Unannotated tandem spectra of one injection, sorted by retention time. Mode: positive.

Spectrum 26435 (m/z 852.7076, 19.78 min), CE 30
> 50 % | 95.086 / 121.102 / 135.117 / 533.453 / 559.471
15–50 % | 107.085 / 119.085 / 133.101 / 557.455 / 583.320

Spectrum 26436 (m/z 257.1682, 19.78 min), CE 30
> 50 % | 257.168
15–50 % | 257.268

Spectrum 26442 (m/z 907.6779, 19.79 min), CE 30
> 50 % | 907.683
15–50 % | 605.456
4–15 % | 111.115 / 130.851 / 179.904 / 583.465 / 624.072 / 639.443 / 665.464

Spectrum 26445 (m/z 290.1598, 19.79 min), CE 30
> 50 % | 169.087 / 187.977 / 205.988
15–50 % | 112.845

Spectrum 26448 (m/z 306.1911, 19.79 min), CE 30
> 50 % | 62.440 / 73.945 / 75.556 / 77.691 / 115.163 / 154.767 / 303.699

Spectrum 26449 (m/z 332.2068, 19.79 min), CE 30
> 50 % | 88.112
15–50 % | 52.973 / 83.019 / 145.881 / 161.006 / 187.233 / 233.944 / 285.210

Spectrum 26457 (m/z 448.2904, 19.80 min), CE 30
> 50 % | 88.112
15–50 % | 102.128
4–15 % | 59.060 / 74.097

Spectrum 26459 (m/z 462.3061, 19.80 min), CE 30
> 50 % | 88.112 / 102.128
15–50 % | 65.765 / 71.849 / 88.610 / 110.530 / 125.264 / 133.168 / 293.487

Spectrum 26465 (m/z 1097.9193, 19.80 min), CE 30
> 50 % | 603.534
15–50 % | 184.074 / 310.312
4–15 % | 148.864 / 183.934 / 265.256 / 526.927 / 531.649 / 543.879 / 914.311

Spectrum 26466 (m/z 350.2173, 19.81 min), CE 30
> 50 % | 53.927 / 83.685 / 85.010 / 108.158 / 126.825

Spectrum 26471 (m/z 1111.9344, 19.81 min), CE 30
> 50 % | 603.535
15–50 % | 124.890 / 281.974 / 310.310 / 588.401

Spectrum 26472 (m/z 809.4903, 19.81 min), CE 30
> 50 % | 107.506 / 107.863 / 134.375 / 480.748

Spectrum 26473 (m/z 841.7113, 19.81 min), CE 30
> 50 % | 184.074 / 293.743 / 535.882 / 640.974

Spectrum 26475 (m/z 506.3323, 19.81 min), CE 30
> 50 % | 88.112
15–50 % | 54.834 / 102.127 / 132.517 / 270.087 / 304.523
4–15 % | 89.215 / 106.835

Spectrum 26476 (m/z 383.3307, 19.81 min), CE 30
> 50 % | 383.330
4–15 % | 191.274

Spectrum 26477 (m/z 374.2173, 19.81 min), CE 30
> 50 % | 88.112
15–50 % | 69.882 / 101.690 / 102.128 / 187.531

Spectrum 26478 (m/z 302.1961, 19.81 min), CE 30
> 50 % | 85.066 / 88.876 / 96.118 / 129.088

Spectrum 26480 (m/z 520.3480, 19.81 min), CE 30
> 50 % | 88.112 / 102.128
15–50 % | 59.060 / 126.113 / 170.915

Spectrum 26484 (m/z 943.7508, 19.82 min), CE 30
> 50 % | 161.737 / 211.816

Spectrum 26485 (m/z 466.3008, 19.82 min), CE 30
> 50 % | 56.074 / 88.112 / 100.015 / 212.877 / 393.359

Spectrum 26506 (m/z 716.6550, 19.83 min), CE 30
> 50 % | 147.452 / 189.305 / 498.457

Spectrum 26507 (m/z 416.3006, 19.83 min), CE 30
> 50 % | 88.112
15–50 % | 59.060 / 182.044 / 326.903

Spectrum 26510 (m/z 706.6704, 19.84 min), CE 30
> 50 % | 495.266
15–50 % | 100.642 / 613.127 / 645.334

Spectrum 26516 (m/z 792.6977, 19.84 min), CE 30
> 50 % | 84.608 / 86.215 / 143.133 / 229.520 / 232.461 / 328.785 / 509.140

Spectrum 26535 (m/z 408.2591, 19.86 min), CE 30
> 50 % | 66.895 / 180.597 / 234.791 / 359.626

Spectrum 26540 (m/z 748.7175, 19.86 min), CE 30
> 50 % | 88.112
15–50 % | 137.981 / 154.088 / 607.694

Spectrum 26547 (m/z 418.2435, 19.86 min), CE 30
> 50 % | 88.112
15–50 % | 64.455 / 99.528 / 99.646 / 115.475 / 168.921

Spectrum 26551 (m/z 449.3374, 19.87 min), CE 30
> 50 % | 59.060
15–50 % | 58.116 / 64.856 / 67.480 / 88.112 / 88.418 / 97.630 / 167.544 / 170.747 / 331.127

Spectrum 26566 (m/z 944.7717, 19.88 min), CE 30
> 50 % | 105.466 / 180.427 / 184.072 / 434.453

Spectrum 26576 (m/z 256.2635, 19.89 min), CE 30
> 50 % | 256.264
4–15 % | 85.533 / 194.010

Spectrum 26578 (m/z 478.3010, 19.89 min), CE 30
> 50 % | 88.112

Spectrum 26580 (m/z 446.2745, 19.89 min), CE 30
> 50 % | 88.112
15–50 % | 53.510 / 70.256 / 79.241 / 91.346 / 102.128

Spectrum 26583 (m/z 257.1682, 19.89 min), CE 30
> 50 % | 257.167
4–15 % | 85.903 / 88.971 / 95.124 / 152.186 / 175.090

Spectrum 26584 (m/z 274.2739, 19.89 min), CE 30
> 50 % | 274.275
4–15 % | 69.254 / 103.590 / 146.953

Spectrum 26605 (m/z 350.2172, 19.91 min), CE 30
> 50 % | 54.949 / 84.415 / 96.615 / 99.392 / 106.236 / 121.751

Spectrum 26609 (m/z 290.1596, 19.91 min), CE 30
> 50 % | 169.086 / 187.978 / 205.989
15–50 % | 184.956 / 227.130 / 284.767

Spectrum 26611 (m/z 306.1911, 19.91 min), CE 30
> 50 % | 51.595 / 56.244 / 57.902 / 69.080 / 92.351 / 105.688 / 200.269

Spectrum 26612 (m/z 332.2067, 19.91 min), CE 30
> 50 % | 88.112
15–50 % | 52.993 / 61.887 / 71.031 / 135.904

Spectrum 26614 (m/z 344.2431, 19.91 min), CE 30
> 50 % | 88.112
15–50 % | 53.563 / 113.397 / 185.696 / 254.477

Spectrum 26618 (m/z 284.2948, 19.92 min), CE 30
> 50 % | 284.296
15–50 % | 128.260 / 145.907 / 154.907 / 166.300 / 215.442

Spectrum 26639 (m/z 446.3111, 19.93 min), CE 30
> 50 % | 88.112
15–50 % | 102.128
4–15 % | 52.373 / 61.779 / 77.510 / 79.173 / 254.792

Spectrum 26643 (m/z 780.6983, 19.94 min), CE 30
> 50 % | 118.123 / 533.457 / 555.439
15–50 % | 95.085 / 197.080 / 345.950 / 513.394 / 617.138 / 764.530

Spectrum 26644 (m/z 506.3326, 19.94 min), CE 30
> 50 % | 88.112
15–50 % | 59.060 / 98.165
4–15 % | 66.795 / 107.299 / 135.990 / 136.553 / 277.630

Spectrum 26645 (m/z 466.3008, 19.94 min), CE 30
> 50 % | 51.899 / 74.097 / 88.112 / 123.080 / 176.955 / 197.038 / 362.724 / 463.464
15–50 % | 159.177

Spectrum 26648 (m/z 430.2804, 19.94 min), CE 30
> 50 % | 88.112
15–50 % | 102.127 / 102.774
4–15 % | 131.244 / 176.888 / 273.584

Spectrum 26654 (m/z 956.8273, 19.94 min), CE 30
> 50 % | 135.116 / 330.283 / 707.454 / 952.330

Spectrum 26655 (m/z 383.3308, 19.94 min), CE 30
> 50 % | 383.331
15–50 % | 88.112
4–15 % | 108.771 / 111.754 / 126.690 / 141.597 / 185.002

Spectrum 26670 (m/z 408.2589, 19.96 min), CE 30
> 50 % | 88.112 / 195.122 / 297.255 / 328.277

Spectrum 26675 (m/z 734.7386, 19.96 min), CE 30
> 50 % | 88.112
4–15 % | 81.857 / 140.268 / 141.567 / 153.671 / 238.297

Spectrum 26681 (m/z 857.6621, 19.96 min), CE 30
> 50 % | 857.668
4–15 % | 210.086 / 225.975 / 268.225 / 281.152

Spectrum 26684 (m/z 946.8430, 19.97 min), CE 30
> 50 % | 200.556 / 382.196

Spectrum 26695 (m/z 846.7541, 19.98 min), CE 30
> 50 % | 96.247 / 172.564 / 787.386

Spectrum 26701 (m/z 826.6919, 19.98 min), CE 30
> 50 % | 95.086 / 102.128
15–50 % | 184.073 / 194.770 / 198.022 / 401.051

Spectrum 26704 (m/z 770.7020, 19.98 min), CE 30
> 50 % | 85.929 / 176.187 / 186.226 / 233.028 / 366.109

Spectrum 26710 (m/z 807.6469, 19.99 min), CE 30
> 50 % | 807.647
4–15 % | 184.074 / 451.241 / 539.407 / 559.472 / 567.446 / 681.467 / 713.625
≤ 4 % | 252.260

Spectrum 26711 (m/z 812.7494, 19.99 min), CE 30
> 50 % | 88.112
15–50 % | 246.391
4–15 % | 208.305 / 510.885

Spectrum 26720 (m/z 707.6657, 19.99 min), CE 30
> 50 % | 88.112 / 183.070 / 495.264 / 551.334
15–50 % | 244.209 / 289.845

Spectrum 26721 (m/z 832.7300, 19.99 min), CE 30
> 50 % | 128.207 / 184.074 / 190.612 / 192.701 / 196.449 / 312.503 / 358.315

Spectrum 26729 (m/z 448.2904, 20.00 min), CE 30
> 50 % | 88.112
15–50 % | 102.127
4–15 % | 59.060 / 242.247

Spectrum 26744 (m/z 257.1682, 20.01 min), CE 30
> 50 % | 257.168
4–15 % | 59.870 / 61.426 / 71.491

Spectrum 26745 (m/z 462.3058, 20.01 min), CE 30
> 50 % | 88.112 / 102.128
15–50 % | 175.856 / 249.292

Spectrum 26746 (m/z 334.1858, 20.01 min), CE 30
> 50 % | 51.357 / 86.328 / 88.112 / 93.436 / 109.670 / 117.954 / 230.976

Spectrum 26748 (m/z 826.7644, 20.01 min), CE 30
> 50 % | 128.288 / 154.985 / 280.290 / 557.342

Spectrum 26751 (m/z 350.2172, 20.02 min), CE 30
> 50 % | 50.487 / 65.348 / 77.804 / 80.644 / 97.384 / 109.073 / 140.422 / 171.831

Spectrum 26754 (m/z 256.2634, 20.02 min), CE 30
> 50 % | 256.264
4–15 % | 172.985 / 194.010

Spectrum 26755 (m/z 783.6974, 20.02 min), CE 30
> 50 % | 180.670

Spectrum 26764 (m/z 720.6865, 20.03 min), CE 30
> 50 % | 88.112 / 103.860 / 111.054 / 310.884

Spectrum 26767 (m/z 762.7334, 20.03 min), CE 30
> 50 % | 88.112
≤ 4 % | 86.051 / 132.915 / 172.000 / 265.174 / 339.926 / 457.027 / 484.042 / 542.911 / 739.553

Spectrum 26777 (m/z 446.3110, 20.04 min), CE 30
> 50 % | 88.112 / 102.128
15–50 % | 53.374 / 96.282 / 107.762 / 389.151

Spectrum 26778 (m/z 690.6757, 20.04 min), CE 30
> 50 % | 83.085 / 95.086 / 97.101 / 109.101 / 205.000 / 263.237 / 428.723

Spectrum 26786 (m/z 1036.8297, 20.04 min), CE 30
> 50 % | 629.552
15–50 % | 310.310
4–15 % | 245.045 / 300.236

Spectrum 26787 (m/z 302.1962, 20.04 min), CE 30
> 50 % | 56.691 / 72.420 / 105.502 / 150.760 / 166.207 / 210.624

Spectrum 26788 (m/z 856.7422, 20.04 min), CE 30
> 50 % | 189.564 / 373.286

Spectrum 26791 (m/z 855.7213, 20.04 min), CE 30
> 50 % | 95.085 / 137.017 / 173.979 / 522.958 / 560.479 / 584.141

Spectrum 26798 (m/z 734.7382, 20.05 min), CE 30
> 50 % | 88.112
15–50 % | 259.643
4–15 % | 95.244 / 366.464

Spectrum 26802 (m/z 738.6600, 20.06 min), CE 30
> 50 % | 95.085 / 493.426
15–50 % | 109.101 / 184.075 / 322.992 / 325.757 / 463.201 / 709.557

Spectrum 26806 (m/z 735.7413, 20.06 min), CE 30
> 50 % | 88.112
15–50 % | 89.498 / 105.149 / 106.178 / 180.239

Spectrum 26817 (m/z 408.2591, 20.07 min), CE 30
> 50 % | 88.112 / 99.044 / 195.122 / 347.088

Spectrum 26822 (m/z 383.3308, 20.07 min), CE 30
> 50 % | 383.331
15–50 % | 88.112 / 138.868
4–15 % | 253.728

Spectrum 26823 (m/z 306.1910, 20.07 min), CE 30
> 50 % | 75.767 / 139.542 / 230.377 / 295.979

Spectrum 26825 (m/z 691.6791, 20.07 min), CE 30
> 50 % | 83.085 / 97.101
15–50 % | 88.113 / 111.116 / 315.360 / 524.310 / 527.091

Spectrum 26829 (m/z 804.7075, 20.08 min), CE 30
> 50 % | 97.066 / 121.101 / 184.074 / 269.102 / 609.749

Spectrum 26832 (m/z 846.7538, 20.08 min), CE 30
> 50 % | 218.166 / 225.156 / 477.679 / 723.315

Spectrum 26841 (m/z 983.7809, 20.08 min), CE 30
> 50 % | 310.310
15–50 % | 171.865 / 259.721 / 282.280 / 575.545 / 576.554

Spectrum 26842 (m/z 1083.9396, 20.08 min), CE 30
> 50 % | 310.310 / 1029.501
15–50 % | 279.563

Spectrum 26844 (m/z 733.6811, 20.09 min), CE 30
> 50 % | 88.112
15–50 % | 580.080 / 713.752

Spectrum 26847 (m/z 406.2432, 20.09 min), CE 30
> 50 % | 88.112
15–50 % | 102.128
4–15 % | 135.082 / 151.989

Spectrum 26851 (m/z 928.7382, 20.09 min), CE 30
> 50 % | 184.072 / 235.286 / 251.726 / 501.366

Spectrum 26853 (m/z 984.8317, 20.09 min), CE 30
> 50 % | 310.308
15–50 % | 141.832 / 282.277 / 427.659 / 525.020

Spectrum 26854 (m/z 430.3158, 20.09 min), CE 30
> 50 % | 88.112
15–50 % | 66.051 / 90.924
4–15 % | 394.747

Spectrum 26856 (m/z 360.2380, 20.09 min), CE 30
> 50 % | 88.112
15–50 % | 87.004

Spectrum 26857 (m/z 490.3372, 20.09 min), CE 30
> 50 % | 88.112
4–15 % | 86.800 / 88.335 / 179.596 / 276.606 / 286.817

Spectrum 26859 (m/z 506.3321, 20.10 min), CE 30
> 50 % | 88.112
4–15 % | 144.976 / 180.015 / 304.152 / 408.031 / 501.839

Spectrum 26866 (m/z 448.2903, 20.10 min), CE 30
> 50 % | 88.112
15–50 % | 102.128
4–15 % | 60.322 / 76.765 / 214.446 / 326.228

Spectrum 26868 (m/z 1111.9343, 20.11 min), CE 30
> 50 % | 617.549
15–50 % | 310.309
4–15 % | 267.492 / 618.553

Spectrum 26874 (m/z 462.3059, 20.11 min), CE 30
> 50 % | 88.112 / 102.128
15–50 % | 106.064 / 338.835

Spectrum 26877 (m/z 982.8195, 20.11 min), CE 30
> 50 % | 310.311 / 575.542
15–50 % | 216.830 / 616.196 / 839.700

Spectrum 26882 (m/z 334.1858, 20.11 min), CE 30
> 50 % | 52.917 / 66.775 / 69.492 / 73.745 / 135.168 / 165.253 / 205.685 / 215.692 / 298.858

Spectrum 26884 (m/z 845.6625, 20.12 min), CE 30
> 50 % | 845.660
15–50 % | 184.072 / 361.106
4–15 % | 196.994 / 228.050 / 263.856

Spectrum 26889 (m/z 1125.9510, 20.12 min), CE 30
> 50 % | 208.038 / 617.548 / 618.552
15–50 % | 1003.327

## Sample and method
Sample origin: Caenorhabditis elegans
MS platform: Thermo Orbitrap ID-X Tribrid
Method: positive mode lipidomics, C18
Material: whole worms (day 1 adults)
Medium: NGM plates with OP50, 51 mM NaCl
Genotype: osm-8(dr170) mutant
Time: day 1 adult
Sample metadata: sample source: C.Elegans tissue
Title: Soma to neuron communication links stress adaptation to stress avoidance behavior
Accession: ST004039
